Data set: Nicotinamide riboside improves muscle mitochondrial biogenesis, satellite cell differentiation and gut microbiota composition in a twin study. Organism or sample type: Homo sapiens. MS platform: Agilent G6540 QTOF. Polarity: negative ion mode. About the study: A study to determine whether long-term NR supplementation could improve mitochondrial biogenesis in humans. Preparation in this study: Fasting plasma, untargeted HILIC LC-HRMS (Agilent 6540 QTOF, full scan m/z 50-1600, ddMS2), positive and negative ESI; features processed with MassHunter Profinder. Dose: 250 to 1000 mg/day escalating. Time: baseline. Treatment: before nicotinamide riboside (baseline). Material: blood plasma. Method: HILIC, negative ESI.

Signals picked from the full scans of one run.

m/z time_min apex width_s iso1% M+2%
632.996 1.05 1.4e3 19 - -
613.000 1.05 1.4e3 23 - -
590.995 1.05 1.4e3 34 - -
642.995 1.05 1.4e3 6 - -
621.001 1.05 1.3e3 29 - -
476.998 1.05 1.3e3 10 - -
765.003 1.05 1.3e3 64 - -
823.008 1.05 1.3e3 6 - -
725.003 1.05 1.3e3 29 - -
238.994 1.05 1.3e3 10 - -
209.003 1.05 1.2e3 4 - -
761.003 1.05 1.2e3 64 - -
673.005 1.05 1.2e3 8 - -
767.005 1.05 1.2e3 65 - -
328.992 1.05 1.1e3 5 - -
843.002 1.05 1.1e3 29 - -
310.996 1.05 1.1e3 14 - -
851.007 1.05 1.1e3 37 - -
94.995 1.05 1.0e3 5 - -
814.997 1.05 1.0e3 4 - -
797.002 1.05 1.0e3 54 - -
895.000 1.05 9.8e2 29 - -
200.998 1.05 9.7e2 6 - -
320.997 1.06 1.5e3 5 - -
304.994 1.06 1.4e3 4 - -
414.996 1.06 1.4e3 52 - -
278.989 1.06 1.2e3 15 - -
729.005 1.06 1.1e3 12 - -
270.982 1.06 1.1e3 6 - -
917.007 1.06 9.8e2 39 - -
795.000 1.08 1.2e3 16 - -
256.989 1.08 1.2e3 20 - -
582.998 1.09 1.4e3 21 - -
282.998 1.09 1.1e3 5 - -
446.990 1.10 1.5e3 3 - -
701.002 1.12 1.1e3 39 - -
698.996 1.12 1.1e3 7 - -
234.986 1.13 1.2e3 6 - -
236.981 1.13 9.7e2 7 - -
777.007 1.13 9.6e2 33 - -
702.993 1.14 1.3e3 4 - -
566.993 1.14 1.0e3 3 - -
360.989 1.14 9.4e2 5 - -
498.995 1.15 1.3e3 5 - -
661.006 1.15 1.1e3 9 - -
636.351 1.15 9.6e2 3 - -
494.997 1.16 1.3e3 12 - -
639.003 1.16 1.2e3 5 - -
634.330 1.17 1.4e3 3 - -
610.999 1.17 1.2e3 14 - -
556.315 1.17 1.2e3 3 - -
863.007 1.17 1.0e3 37 - -
688.994 1.17 9.3e2 6 - -
404.995 1.18 1.5e3 13 - -
280.988 1.18 1.3e3 12 - -
791.002 1.18 1.2e3 32 - -
707.004 1.18 1.2e3 26 - -
647.004 1.18 1.2e3 7 - -
316.996 1.18 1.2e3 7 - -
673.004 1.18 1.1e3 15 - -
781.002 1.18 1.1e3 50 - -
859.000 1.18 1.1e3 5 - -
242.991 1.18 1.0e3 8 - -
181.051 1.18 9.6e2 4 - -
514.995 1.19 1.3e3 8 - -
320.998 1.19 1.3e3 8 - -
717.001 1.19 1.2e3 56 - -
683.000 1.19 1.2e3 43 - -
715.007 1.19 1.0e3 4 - -
380.991 1.19 1.0e3 8 - -
772.995 1.19 9.5e2 6 - -
438.993 1.20 1.3e3 12 - -
620.997 1.20 1.3e3 23 - -
643.001 1.20 1.2e3 37 - -
554.304 1.20 1.2e3 2 - -
608.999 1.20 1.1e3 13 - -
667.004 1.20 9.6e2 6 - -
262.992 1.20 9.4e2 4 - -
508.991 1.21 1.4e3 7 - -
371.001 1.21 1.3e3 6 - -
524.992 1.21 1.2e3 7 - -
571.003 1.21 1.2e3 10 - -
312.990 1.21 1.2e3 21 - -
775.006 1.21 1.1e3 16 - -
721.007 1.21 1.1e3 4 - -
727.008 1.21 1.0e3 10 - -
290.997 1.21 1.0e3 12 - -
388.993 1.22 1.4e3 32 - -
731.006 1.22 1.3e3 13 - -
570.997 1.22 1.1e3 4 - -
729.006 1.23 1.1e3 3 - -
563.002 1.23 1.1e3 6 - -
835.011 1.23 1.1e3 9 - -
292.986 1.24 1.2e3 3 - -
585.002 1.24 1.1e3 15 - -
827.005 1.24 9.5e2 42 - -
656.318 1.25 1.4e3 3 - -
548.998 1.25 1.3e3 45 - -
316.992 1.25 1.3e3 7 - -
282.997 1.25 1.0e3 15 - -
